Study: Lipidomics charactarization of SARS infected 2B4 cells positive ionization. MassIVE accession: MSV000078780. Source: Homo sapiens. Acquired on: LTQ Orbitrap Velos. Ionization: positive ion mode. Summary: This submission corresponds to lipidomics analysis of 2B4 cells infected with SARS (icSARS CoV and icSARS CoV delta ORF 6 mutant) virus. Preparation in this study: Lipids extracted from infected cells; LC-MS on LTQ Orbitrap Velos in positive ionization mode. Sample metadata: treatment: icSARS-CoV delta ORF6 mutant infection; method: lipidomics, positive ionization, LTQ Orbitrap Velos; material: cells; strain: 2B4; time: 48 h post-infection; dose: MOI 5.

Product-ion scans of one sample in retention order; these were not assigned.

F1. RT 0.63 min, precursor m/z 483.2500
170.996 | 6
213.075 | 5
227.091 | 17
415.183 | 67
421.275 | 5
423.325 | 9
439.152 | 8
447.173 | 10
465.207 | 100
466.205 | 26
471.813 | 6
473.684 | 7
474.450 | 14
483.250 | 11

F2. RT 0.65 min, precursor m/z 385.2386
227.155 | 9
247.208 | 12
282.241 | 6
285.271 | 8
325.092 | 8
327.092 | 5
339.260 | 5
341.158 | 7
349.209 | 14
357.204 | 16
366.208 | 7
367.219 | 100
368.220 | 21
376.009 | 7

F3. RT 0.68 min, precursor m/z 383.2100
155.079 | 6
263.088 | 5
269.194 | 5
313.265 | 5
322.201 | 5
323.187 | 10
327.207 | 10
337.237 | 6
339.233 | 8
347.246 | 18
348.205 | 5
364.279 | 17
365.194 | 100
366.148 | 26

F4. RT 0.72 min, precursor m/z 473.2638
399.186 | 8
411.348 | 10
413.206 | 20
416.366 | 12
417.205 | 14
427.078 | 10
429.228 | 19
431.153 | 25
435.292 | 9
437.298 | 13
455.189 | 100
456.282 | 30
464.093 | 14
464.799 | 10

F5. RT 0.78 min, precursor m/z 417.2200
119.031 | 76
120.025 | 55
121.009 | 19
295.115 | 8
296.079 | 14
297.098 | 27
373.219 | 11
381.212 | 18
398.659 | 9
399.267 | 100
400.196 | 24
401.074 | 18
407.845 | 9
408.840 | 8

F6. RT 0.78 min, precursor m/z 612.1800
149.045 | 17
167.055 | 11
221.084 | 28
223.080 | 9
239.095 | 12
281.050 | 12
285.009 | 31
286.010 | 11
287.006 | 23
299.061 | 24
301.058 | 15
355.069 | 56
356.070 | 35
357.067 | 100

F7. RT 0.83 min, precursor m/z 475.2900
118.999 | 3
363.147 | 14
398.215 | 3
401.119 | 2
415.213 | 14
416.200 | 56
419.209 | 100
429.296 | 2
431.161 | 7
439.347 | 2
457.251 | 21
458.193 | 8
459.199 | 3
466.445 | 8

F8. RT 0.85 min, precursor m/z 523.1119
183.969 | 3
504.472 | 11
505.138 | 100
506.120 | 5
514.714 | 4

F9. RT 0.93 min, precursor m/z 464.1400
114.013 | 19
118.144 | 18
119.966 | 18
136.857 | 20
152.893 | 21
211.785 | 25
220.784 | 24
296.895 | 22
359.688 | 20
404.940 | 100

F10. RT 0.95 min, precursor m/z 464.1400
339.321 | 7
401.397 | 8
404.185 | 13
405.176 | 6
420.164 | 10
428.185 | 6
429.242 | 11
442.054 | 7
445.335 | 11
446.160 | 81
447.106 | 100
452.981 | 6
455.021 | 22
455.932 | 22

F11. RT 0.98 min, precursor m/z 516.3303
373.169 | 9
385.289 | 7
415.197 | 8
456.329 | 10
460.311 | 8
472.300 | 13
473.187 | 10
473.983 | 7
480.945 | 27
498.114 | 66
499.202 | 100
500.106 | 8
506.887 | 10
507.751 | 14

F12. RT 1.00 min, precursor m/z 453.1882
227.179 | 6
352.104 | 7
391.111 | 8
392.870 | 16
408.944 | 15
410.039 | 6
411.227 | 8
417.293 | 10
434.302 | 16
435.261 | 100
436.171 | 44
437.113 | 7
444.049 | 11
444.699 | 6

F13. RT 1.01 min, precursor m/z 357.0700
91.057 | 19
108.044 | 51
263.044 | 7
264.049 | 4
267.005 | 3
268.994 | 5
270.974 | 9
285.008 | 30
286.010 | 22
287.006 | 100
293.921 | 3
322.031 | 3
341.034 | 3
357.066 | 96

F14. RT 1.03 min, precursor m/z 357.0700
245.149 | 18
254.307 | 10
267.179 | 22
269.003 | 35
287.117 | 8
296.950 | 13
311.068 | 11
313.094 | 9
321.238 | 13
327.058 | 13
338.217 | 14
339.202 | 100
340.127 | 37
341.081 | 9

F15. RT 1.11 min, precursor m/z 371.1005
91.057 | 19
111.045 | 3
129.055 | 3
149.045 | 7
151.042 | 3
167.056 | 3
266.999 | 4
268.263 | 11
268.978 | 10
281.051 | 6
285.009 | 100
299.061 | 9
328.081 | 4
355.069 | 7

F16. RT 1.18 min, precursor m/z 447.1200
289.224 | 3
310.937 | 3
332.982 | 3
343.027 | 6
349.078 | 3
387.027 | 4
403.215 | 5
411.257 | 3
415.262 | 4
416.206 | 9
429.297 | 21
430.242 | 10
431.089 | 100
437.825 | 3

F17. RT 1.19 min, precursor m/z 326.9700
95.086 | 3
98.984 | 100
109.101 | 3
120.047 | 3
133.085 | 4
153.069 | 3
174.992 | 26
233.036 | 7
239.813 | 3
250.999 | 3
251.046 | 3
285.008 | 4
308.062 | 6
311.938 | 3

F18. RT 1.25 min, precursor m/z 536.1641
149.045 | 40
167.055 | 16
221.084 | 10
223.063 | 9
225.042 | 3
239.094 | 5
281.051 | 60
299.061 | 100
326.967 | 2
341.017 | 8
344.976 | 26
359.028 | 15
415.035 | 31
520.918 | 3

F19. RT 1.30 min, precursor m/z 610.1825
91.057 | 5
149.045 | 12
167.055 | 4
221.084 | 24
239.094 | 14
268.978 | 3
281.050 | 13
285.009 | 33
299.061 | 21
344.975 | 6
355.069 | 100
400.984 | 9
415.036 | 7
418.994 | 8

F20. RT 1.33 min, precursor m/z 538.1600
149.045 | 70
151.041 | 17
167.055 | 24
281.051 | 50
282.051 | 22
283.048 | 55
299.061 | 93
300.062 | 45
301.058 | 100
346.973 | 33
361.025 | 22
417.034 | 61
460.948 | 13
521.917 | 22

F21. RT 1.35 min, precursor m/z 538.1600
280.999 | 10
282.030 | 5
283.011 | 12
504.125 | 3
505.122 | 38
519.240 | 3
520.213 | 17
521.124 | 100
521.760 | 5

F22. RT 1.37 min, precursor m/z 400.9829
201.093 | 51
255.218 | 15
299.212 | 19
300.155 | 48
301.116 | 15
311.200 | 27
329.121 | 67
341.233 | 12
365.243 | 16
382.401 | 26
383.235 | 100
384.196 | 16
385.971 | 35
391.977 | 12

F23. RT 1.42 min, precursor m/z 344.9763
120.966 | 43
122.133 | 9
132.921 | 9
226.218 | 13
233.092 | 30
268.972 | 12
269.977 | 13
288.288 | 39
313.219 | 18
317.092 | 33
326.074 | 31
327.072 | 100
327.233 | 23
344.972 | 52

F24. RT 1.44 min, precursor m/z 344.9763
233.107 | 5
241.175 | 2
288.276 | 3
309.272 | 2
315.071 | 3
326.232 | 16
327.165 | 100
328.263 | 13
329.093 | 12

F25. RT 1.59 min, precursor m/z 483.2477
199.206 | 4
227.195 | 8
357.265 | 4
397.197 | 6
415.203 | 100
423.256 | 4
439.340 | 4
447.175 | 5
448.179 | 6
452.834 | 4
465.158 | 81
466.269 | 21
474.258 | 8
474.885 | 6

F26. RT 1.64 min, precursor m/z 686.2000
341.171 | 11
342.078 | 7
343.003 | 8
355.145 | 17
356.157 | 11
357.140 | 20
429.107 | 47
430.148 | 40
431.085 | 100
431.771 | 8
667.751 | 10
668.515 | 19
669.298 | 17
674.410 | 85

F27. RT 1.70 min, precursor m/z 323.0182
98.984 | 1
175.002 | 1
214.074 | 1
251.034 | 3
295.023 | 4
304.023 | 9
305.027 | 3
323.018 | 100

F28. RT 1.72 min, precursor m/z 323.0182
208.965 | 9
210.910 | 8
212.991 | 7
235.169 | 8
241.151 | 6
264.016 | 7
266.980 | 12
279.153 | 8
281.259 | 6
295.220 | 10
299.786 | 7
304.277 | 19
305.266 | 100
306.085 | 32

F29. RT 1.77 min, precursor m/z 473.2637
207.134 | 12
397.318 | 22
401.244 | 12
410.890 | 14
413.179 | 20
416.251 | 16
417.209 | 27
429.392 | 39
431.196 | 34
437.413 | 26
438.235 | 13
455.199 | 100
456.294 | 46
464.079 | 20

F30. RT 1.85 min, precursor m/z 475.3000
363.222 | 10
415.234 | 7
416.199 | 36
419.196 | 100
431.259 | 3
457.259 | 9
458.170 | 6
463.940 | 2

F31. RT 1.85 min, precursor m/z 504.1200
90.091 | 1
108.044 | 48
119.086 | 1
121.028 | 2
149.044 | 2
281.048 | 2
299.059 | 2
395.065 | 5
409.105 | 2
411.060 | 9
485.124 | 5
486.105 | 5
487.086 | 1
504.120 | 100

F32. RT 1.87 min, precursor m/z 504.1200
281.150 | 14
282.117 | 32
363.311 | 25
373.335 | 16
415.227 | 25
416.178 | 17
417.197 | 12
460.297 | 20
469.292 | 33
485.386 | 31
486.384 | 100
487.247 | 79
492.673 | 33
495.889 | 29

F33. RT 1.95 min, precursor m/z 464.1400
90.082 | 43
148.963 | 31
167.095 | 33
233.040 | 35
303.293 | 34
361.415 | 40
390.890 | 37
404.939 | 100
446.003 | 53
453.911 | 36

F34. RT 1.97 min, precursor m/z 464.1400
386.154 | 5
404.042 | 12
404.922 | 5
415.208 | 3
418.287 | 4
420.270 | 10
421.266 | 5
422.230 | 8
428.141 | 4
429.113 | 5
442.090 | 11
446.134 | 85
447.110 | 100
455.084 | 14

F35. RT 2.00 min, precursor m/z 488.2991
119.113 | 5
356.131 | 4
401.047 | 7
415.219 | 100
416.073 | 4
426.308 | 4
429.208 | 7
444.280 | 11
446.293 | 5
453.265 | 6
470.225 | 35
471.218 | 28
472.046 | 5
479.819 | 10

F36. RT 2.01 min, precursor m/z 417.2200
119.085 | 100
120.089 | 62
121.092 | 14
346.973 | 4
417.224 | 7

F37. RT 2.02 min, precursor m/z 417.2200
118.997 | 74
120.038 | 70
121.100 | 16
126.966 | 12
295.118 | 7
296.168 | 16
297.211 | 32
329.180 | 8
357.292 | 9
381.306 | 9
399.126 | 100
400.239 | 27
401.041 | 25
407.959 | 11

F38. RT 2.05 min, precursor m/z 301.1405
175.129 | 9
189.173 | 12
227.143 | 27
239.120 | 15
240.227 | 36
241.186 | 17
244.256 | 13
245.161 | 15
255.147 | 22
257.262 | 10
265.301 | 9
273.079 | 11
283.155 | 100
284.159 | 31

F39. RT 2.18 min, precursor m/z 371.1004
91.057 | 15
111.044 | 4
129.054 | 3
149.045 | 7
266.998 | 3
268.263 | 7
268.979 | 6
281.050 | 3
285.009 | 100
299.061 | 5
328.081 | 3
339.035 | 2
355.070 | 35
371.100 | 7

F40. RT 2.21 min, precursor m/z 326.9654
95.086 | 3
98.984 | 67
120.047 | 2
133.085 | 2
153.070 | 2
174.992 | 17
233.036 | 5
239.813 | 1
285.008 | 4
286.009 | 2
297.008 | 2
308.061 | 5
311.936 | 2
326.962 | 100

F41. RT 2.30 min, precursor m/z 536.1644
149.045 | 42
167.055 | 15
221.084 | 10
223.063 | 8
225.043 | 3
239.094 | 6
281.051 | 62
299.061 | 100
326.964 | 3
341.017 | 7
344.976 | 26
359.028 | 15
415.036 | 33
520.917 | 7

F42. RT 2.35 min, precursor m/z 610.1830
91.057 | 5
149.045 | 14
167.055 | 5
221.084 | 26
239.095 | 15
268.977 | 2
281.051 | 12
285.009 | 37
299.061 | 18
344.975 | 5
355.069 | 100
400.983 | 9
415.035 | 8
418.993 | 8

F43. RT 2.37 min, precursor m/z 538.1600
149.045 | 59
151.041 | 19
167.055 | 25
281.051 | 40
282.052 | 21
283.048 | 50
299.061 | 71
300.062 | 35
301.058 | 100
344.976 | 15
346.974 | 22
417.034 | 54
521.919 | 24
522.916 | 18

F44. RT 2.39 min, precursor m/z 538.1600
280.987 | 9
281.997 | 5
283.018 | 11
505.102 | 37
519.263 | 3
520.168 | 17
521.119 | 100
522.141 | 2

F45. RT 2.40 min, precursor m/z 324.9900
165.088 | 1
269.129 | 2
296.021 | 1
297.009 | 1
306.028 | 1
313.004 | 1
324.986 | 100

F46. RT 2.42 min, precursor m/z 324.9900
154.128 | 4
211.104 | 6
239.236 | 5
255.207 | 10
265.253 | 7
269.177 | 20
279.176 | 9
281.111 | 6
283.257 | 4
289.281 | 11
290.226 | 13
297.133 | 6
307.053 | 100
308.039 | 17

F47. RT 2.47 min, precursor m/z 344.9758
108.044 | 9
120.966 | 34
123.117 | 8
155.067 | 8
227.056 | 7
233.091 | 20
288.288 | 32
313.219 | 14
315.001 | 10
317.091 | 27
326.072 | 41
327.072 | 100
327.232 | 23
344.971 | 50

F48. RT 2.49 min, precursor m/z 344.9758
233.079 | 5
241.236 | 4
285.175 | 2
299.234 | 3
301.183 | 4
309.242 | 4
313.252 | 3
315.082 | 4
326.159 | 13
327.140 | 100
328.229 | 11
329.013 | 15

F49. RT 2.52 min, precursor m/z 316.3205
106.038 | 20
241.115 | 9
242.146 | 9
256.085 | 19
260.139 | 12
270.150 | 43
281.145 | 9
285.215 | 14
286.009 | 14
298.141 | 100
299.025 | 57
299.894 | 11
307.818 | 7
316.323 | 66

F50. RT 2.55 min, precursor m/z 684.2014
149.045 | 20
167.055 | 5
221.083 | 29
225.043 | 17
239.095 | 14
281.049 | 11
285.009 | 21
299.062 | 14
341.017 | 44
355.069 | 53
359.028 | 100
400.983 | 7
418.993 | 9
429.088 | 23

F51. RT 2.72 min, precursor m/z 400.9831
201.083 | 84
255.186 | 21
283.248 | 22
299.091 | 32
300.127 | 63
311.272 | 27
329.148 | 86
355.325 | 14
357.181 | 22
358.911 | 18
382.376 | 21
383.195 | 100
384.172 | 25
385.992 | 43

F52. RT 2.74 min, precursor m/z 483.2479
199.189 | 3
227.146 | 6
281.221 | 4
295.153 | 3
397.186 | 3
415.185 | 100
423.306 | 4
439.196 | 6
447.046 | 5
452.006 | 2
465.106 | 68
466.116 | 23
474.196 | 8
474.944 | 3

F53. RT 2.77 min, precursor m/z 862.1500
550.519 | 6
607.539 | 4
756.436 | 4
762.907 | 5
772.320 | 4
776.380 | 9
796.512 | 7
809.315 | 39
827.257 | 53
833.453 | 8
841.675 | 5
843.542 | 11
844.469 | 24
845.216 | 100

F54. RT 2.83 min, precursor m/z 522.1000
184.023 | 6
462.255 | 4
471.291 | 3
478.296 | 7
479.147 | 3
485.401 | 4
487.289 | 4
491.652 | 3
503.175 | 27
504.191 | 78
505.133 | 100
505.981 | 4
513.059 | 6
514.112 | 3

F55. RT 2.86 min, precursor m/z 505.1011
108.045 | 21
281.055 | 12
283.033 | 28
412.100 | 14
416.270 | 9
448.069 | 11
459.359 | 10
461.323 | 26
470.303 | 15
485.939 | 12
487.178 | 100
488.123 | 46
489.050 | 20
496.344 | 14

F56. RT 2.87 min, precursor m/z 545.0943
164.155 | 100
179.885 | 92
184.073 | 100
185.956 | 84
306.790 | 88
346.853 | 95
501.191 | 85
513.272 | 86

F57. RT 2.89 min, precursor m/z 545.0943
484.326 | 10
485.457 | 17
496.802 | 5
500.288 | 5
501.149 | 24
509.331 | 14
510.409 | 5
523.178 | 6
526.602 | 33
527.325 | 58
528.343 | 100
534.819 | 8
536.124 | 25
536.921 | 14

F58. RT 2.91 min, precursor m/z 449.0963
361.313 | 9
389.168 | 11
393.132 | 37
405.203 | 21
407.218 | 7
413.254 | 18
430.283 | 33
431.217 | 89
432.051 | 100
433.108 | 83
435.976 | 7
439.352 | 13
440.098 | 12
440.731 | 10

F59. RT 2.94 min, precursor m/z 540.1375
281.120 | 5
283.081 | 5
480.114 | 6
496.152 | 5
504.209 | 6
505.159 | 5
507.097 | 18
519.876 | 4
522.048 | 100
523.112 | 80
528.285 | 4
530.563 | 5
531.735 | 11
533.931 | 3

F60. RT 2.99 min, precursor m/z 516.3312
102.128 | 100
104.098 | 4
110.150 | 3
124.118 | 4
144.186 | 3
314.729 | 5
369.320 | 4
379.381 | 4
401.216 | 7
469.417 | 4

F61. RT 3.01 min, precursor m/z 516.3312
373.294 | 10
415.227 | 13
453.275 | 9
460.265 | 17
463.173 | 8
471.137 | 13
472.294 | 14
474.289 | 9
481.197 | 23
498.277 | 69
499.245 | 100
500.191 | 9
507.164 | 22
507.803 | 13

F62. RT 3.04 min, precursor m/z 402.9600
265.214 | 4
270.285 | 5
283.310 | 18
325.204 | 5
347.197 | 5
358.169 | 4
359.310 | 7
367.248 | 5
384.212 | 14
385.209 | 100
386.132 | 27
386.968 | 11
387.927 | 32
394.265 | 9

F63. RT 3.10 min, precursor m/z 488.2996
98.071 | 25
119.085 | 100
251.830 | 28
393.057 | 38
446.072 | 44

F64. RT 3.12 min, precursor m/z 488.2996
400.957 | 15
415.231 | 58
427.027 | 8
428.116 | 21
444.061 | 28
446.216 | 22
452.409 | 11
453.310 | 23
462.251 | 9
470.242 | 100
471.347 | 80
474.471 | 9
478.910 | 13
479.920 | 45

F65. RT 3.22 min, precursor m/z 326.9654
95.086 | 1
98.984 | 28
109.101 | 1
153.070 | 2
156.948 | 2
174.992 | 4
233.036 | 3
268.980 | 2
285.009 | 3
297.008 | 1
308.062 | 3
309.065 | 1
311.939 | 2
326.964 | 100

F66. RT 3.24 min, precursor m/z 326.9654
89.077 | 3
133.106 | 6
174.955 | 8
177.162 | 3
221.139 | 3
250.947 | 100
253.239 | 4
267.131 | 5
271.099 | 4
291.338 | 3
308.267 | 12
309.193 | 23
310.210 | 3
317.990 | 4

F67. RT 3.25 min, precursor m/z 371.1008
91.057 | 17
111.044 | 5
129.055 | 4
133.085 | 5
149.044 | 8
167.055 | 4
266.997 | 4
268.262 | 7
268.978 | 10
285.009 | 100
299.061 | 6
301.059 | 5
355.069 | 38
371.103 | 12

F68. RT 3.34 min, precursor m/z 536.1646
149.045 | 41
167.055 | 14
221.084 | 9
223.063 | 9
225.043 | 2
239.094 | 5
281.051 | 59
299.061 | 100
326.965 | 3
341.017 | 8
344.976 | 24
359.028 | 16
415.035 | 35
520.918 | 2

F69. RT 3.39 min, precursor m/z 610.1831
91.057 | 4
149.044 | 15
167.055 | 4
184.073 | 6
221.084 | 25
239.094 | 14
281.051 | 13
285.009 | 35
299.061 | 21
344.976 | 6
355.069 | 100
400.984 | 9
415.035 | 7
418.994 | 7

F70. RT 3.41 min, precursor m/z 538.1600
149.045 | 72
151.041 | 17
167.055 | 24
281.050 | 49
282.051 | 27
283.048 | 61
299.061 | 92
300.062 | 48
301.058 | 100
346.973 | 32
361.025 | 19
417.034 | 58
460.950 | 22
521.918 | 31

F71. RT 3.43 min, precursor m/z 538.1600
281.009 | 9
282.003 | 5
283.023 | 12
503.980 | 2
505.093 | 40
520.362 | 14
521.152 | 100
522.024 | 2

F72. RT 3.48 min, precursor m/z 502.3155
119.085 | 38
121.028 | 91
121.064 | 32
133.086 | 100
165.091 | 31
203.155 | 25
263.046 | 28
265.062 | 32
291.229 | 38
395.066 | 57
409.107 | 28
461.033 | 24
475.094 | 26
485.123 | 94

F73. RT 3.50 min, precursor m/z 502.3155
281.153 | 4
361.270 | 20
366.049 | 3
415.170 | 11
416.973 | 5
417.836 | 4
449.300 | 5
467.089 | 9
474.277 | 4
484.242 | 40
485.365 | 100
493.094 | 12
493.837 | 4
496.129 | 4

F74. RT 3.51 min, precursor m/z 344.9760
95.086 | 8
108.044 | 8
172.096 | 9
226.217 | 5
268.976 | 8
269.977 | 11
288.289 | 21
293.885 | 5
309.061 | 9
317.092 | 24
326.072 | 36
327.072 | 100
327.234 | 18
344.973 | 42

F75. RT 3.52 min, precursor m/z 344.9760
173.179 | 3
226.245 | 2
273.192 | 2
288.322 | 3
309.187 | 4
313.297 | 3
315.057 | 4
326.217 | 16
327.135 | 100
329.104 | 13

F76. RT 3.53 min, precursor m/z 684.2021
91.057 | 13
149.044 | 37
167.056 | 11
184.072 | 9
221.084 | 30
225.042 | 33
239.094 | 19
281.050 | 11
285.009 | 37
299.061 | 19
341.017 | 48
355.071 | 20
359.028 | 100
400.983 | 9

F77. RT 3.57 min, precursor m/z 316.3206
146.085 | 9
188.034 | 16
245.200 | 9
257.912 | 8
263.207 | 10
265.889 | 8
270.158 | 49
274.059 | 9
281.128 | 13
286.010 | 14
298.161 | 100
299.118 | 52
300.110 | 8
316.323 | 58

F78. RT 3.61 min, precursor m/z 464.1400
107.966 | 14
118.897 | 7
123.941 | 23
126.971 | 9
242.751 | 7
263.045 | 38
293.861 | 8
306.087 | 22
386.935 | 12
404.940 | 100
415.848 | 7
421.248 | 8
446.004 | 42

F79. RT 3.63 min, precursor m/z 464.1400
335.992 | 3
378.965 | 30
379.929 | 4
401.102 | 3
404.136 | 7
422.199 | 4
428.469 | 6
429.350 | 6
446.111 | 83
447.109 | 100
452.870 | 7
455.027 | 17
455.915 | 11
458.460 | 14

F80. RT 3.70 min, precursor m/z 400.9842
199.149 | 11
201.073 | 67
255.198 | 18
283.293 | 13
299.156 | 24
300.086 | 61
301.133 | 30
311.100 | 10
329.084 | 60
365.121 | 14
382.257 | 27
383.258 | 100
384.191 | 27
385.948 | 38

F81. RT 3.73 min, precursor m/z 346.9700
94.102 | 4
108.044 | 100
109.048 | 6
129.087 | 3
155.029 | 3
239.080 | 11
254.043 | 5
262.884 | 4
263.183 | 4
269.977 | 15
307.676 | 3
311.040 | 13
329.051 | 67
346.971 | 3

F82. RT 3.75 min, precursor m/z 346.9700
108.034 | 9
239.177 | 3
241.059 | 3
247.021 | 5
264.818 | 3
273.180 | 6
288.976 | 5
294.209 | 3
303.140 | 4
310.880 | 6
329.125 | 100
330.105 | 7
331.010 | 6
338.074 | 15

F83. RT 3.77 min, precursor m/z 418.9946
148.980 | 5
275.105 | 40
293.185 | 13
345.226 | 5
347.131 | 5
363.173 | 58
373.415 | 5
375.363 | 7
383.268 | 9
400.278 | 20
401.175 | 100
402.240 | 66
403.089 | 10
410.479 | 17

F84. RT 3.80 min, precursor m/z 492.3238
356.101 | 11
359.394 | 12
406.925 | 42
407.895 | 14
417.710 | 23
419.966 | 14
430.180 | 15
448.093 | 13
457.111 | 25
474.231 | 97
475.307 | 100
481.471 | 21
483.100 | 33
483.986 | 63

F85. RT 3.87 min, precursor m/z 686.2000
341.052 | 7
343.032 | 7
355.067 | 12
356.076 | 10
357.117 | 11
429.158 | 38
430.140 | 35
431.053 | 100
600.951 | 8
664.056 | 7
668.434 | 14
669.385 | 8
677.424 | 52
678.158 | 10

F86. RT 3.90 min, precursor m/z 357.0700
115.068 | 13
245.176 | 17
257.158 | 6
267.126 | 8
269.043 | 35
283.302 | 11
313.185 | 6
321.196 | 6
339.113 | 100
340.210 | 26
341.075 | 7
348.015 | 40
348.828 | 45
350.984 | 7

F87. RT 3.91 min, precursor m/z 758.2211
149.045 | 50
167.055 | 17
184.073 | 48
221.084 | 30
225.043 | 16
239.096 | 16
281.050 | 57
285.011 | 14
299.061 | 100
341.016 | 28
344.977 | 11
355.069 | 29
359.028 | 71
415.036 | 41

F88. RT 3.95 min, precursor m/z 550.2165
221.020 | 27
295.096 | 19
327.231 | 6
369.190 | 30
413.913 | 7
443.169 | 20
464.990 | 10
515.307 | 8
517.195 | 5
520.380 | 7
532.243 | 42
533.165 | 100
538.498 | 5
541.383 | 10

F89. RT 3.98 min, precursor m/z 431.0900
158.878 | 7
208.881 | 9
210.931 | 4
318.889 | 49
320.859 | 100
321.788 | 3
340.975 | 8
342.037 | 8
342.999 | 42
360.991 | 4
412.367 | 3
413.201 | 20
414.126 | 8
422.513 | 7

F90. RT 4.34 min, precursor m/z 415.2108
91.049 | 4
119.049 | 100
126.989 | 7
133.025 | 8
177.069 | 3
221.099 | 3
277.087 | 6
279.097 | 4
295.099 | 25
327.107 | 3
371.164 | 3
397.233 | 7
398.203 | 3
406.412 | 16

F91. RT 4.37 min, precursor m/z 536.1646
91.057 | 4
149.045 | 53
167.055 | 19
221.084 | 11
223.063 | 8
225.043 | 8
239.095 | 6
281.051 | 64
299.061 | 100
326.965 | 5
341.018 | 6
344.976 | 35
359.028 | 13
415.036 | 13
